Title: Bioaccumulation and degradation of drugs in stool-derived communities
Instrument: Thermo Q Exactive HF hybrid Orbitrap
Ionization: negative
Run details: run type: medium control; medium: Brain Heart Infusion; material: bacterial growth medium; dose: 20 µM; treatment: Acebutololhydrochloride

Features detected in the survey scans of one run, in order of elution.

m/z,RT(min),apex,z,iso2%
171.066,0.60,2.2e5,-,-
184.043,0.60,2.0e5,-,-
334.151,0.60,2.0e5,-,-
123.019,0.60,1.9e5,-,-
345.081,0.60,1.6e5,-,-
245.007,0.60,1.6e5,-,-
157.011,0.60,1.5e5,-,-
71.049,0.60,1.5e5,-,-
289.974,0.60,1.3e5,-,-
382.199,0.60,1.4e6,1,-
142.032,0.60,1.3e6,-,-
186.023,0.60,1.2e6,1,-
257.114,0.60,7.7e5,1,-
220.098,0.60,7.5e5,1,-
117.079,0.60,5.0e5,-,-
303.156,0.60,4.2e5,-,-
128.071,0.60,3.6e5,-,-
301.974,0.60,2.9e5,-,-
108.045,0.60,2.8e5,-,-
451.293,0.60,2.6e5,-,-
180.030,0.60,2.4e5,-,-
339.156,0.60,2.2e5,-,-
295.130,0.60,1.8e5,-,-
175.097,0.60,1.8e5,-,-
250.942,0.60,1.7e5,-,-
227.092,0.60,1.5e5,-,-
119.049,0.60,1.4e5,-,-
257.151,0.61,1.2e6,1,-
198.077,0.61,3.6e5,-,-
295.085,0.61,3.3e5,-,-
272.093,0.61,3.1e5,-,-
171.027,0.61,3.0e5,-,-
283.167,0.61,2.8e5,-,-
204.070,0.61,2.7e5,-,-
274.093,0.61,2.5e5,-,-
185.962,0.61,2.1e5,-,-
245.096,0.61,2.1e5,-,-
216.124,0.61,1.9e5,-,-
421.162,0.61,1.4e5,-,-
305.115,0.62,1.2e6,1,-
202.965,0.62,4.8e5,-,-
180.981,0.62,3.9e5,-,-
262.109,0.62,2.8e5,-,-
303.138,0.62,1.4e5,-,-
92.006,0.62,1.3e5,-,-
78.985,0.63,5.7e5,-,-
206.997,0.63,3.6e5,-,-
240.086,0.63,2.7e5,-,-
212.038,0.63,2.3e5,-,-
345.203,0.63,1.4e5,-,-
288.109,0.63,2.7e5,-,-
318.028,0.63,1.7e5,-,-
139.051,0.64,8.7e5,-,-
125.024,0.64,4.1e5,-,-
255.822,0.64,2.2e5,-,-
257.076,0.64,2.1e5,-,-
445.194,0.64,1.9e5,-,-
286.091,0.64,1.6e5,-,-
286.141,0.64,1.4e5,-,-
140.071,0.64,1.4e5,-,-
189.858,0.65,1.3e6,-,-
144.045,0.65,9.0e5,-,-
112.953,0.65,7.2e5,-,-
334.162,0.65,5.9e5,-,-
235.093,0.65,4.3e5,-,-
263.850,0.65,3.4e5,-,-
178.965,0.65,3.4e5,-,-
352.009,0.65,2.8e5,-,-
172.138,0.65,2.8e5,-,-
349.137,0.65,2.6e5,-,-
257.819,0.65,2.6e5,-,-
141.867,0.65,2.3e5,-,-
394.141,0.65,1.8e5,-,-
185.865,0.65,1.6e5,-,-
208.856,0.65,1.5e5,-,-
143.864,0.65,1.4e5,-,-
366.134,0.65,1.3e5,-,-
320.146,0.65,1.4e6,-,-
366.152,0.65,4.3e5,-,-
411.131,0.65,3.8e5,-,-
139.039,0.65,1.8e5,-,-
110.937,0.65,1.4e5,-,-
195.935,0.66,5.5e5,-,-
191.855,0.66,2.0e5,-,-
334.126,0.66,1.8e5,-,-
111.957,0.66,1.5e5,-,-
265.847,0.66,1.3e5,-,-
131.034,0.67,1.1e6,-,-
145.050,0.67,9.1e5,-,-
290.869,0.67,7.2e5,-,-
224.909,0.67,5.2e5,-,-
110.978,0.67,1.8e5,-,-
122.893,0.67,3.1e5,-,-
170.884,0.67,2.8e5,-,-
141.055,0.67,2.3e5,-,-
292.896,0.67,2.2e5,-,-
112.971,0.67,1.7e5,-,-
364.173,0.67,1.6e5,-,-
95.934,0.67,1.3e5,-,-
195.906,0.68,1.5e6,-,-
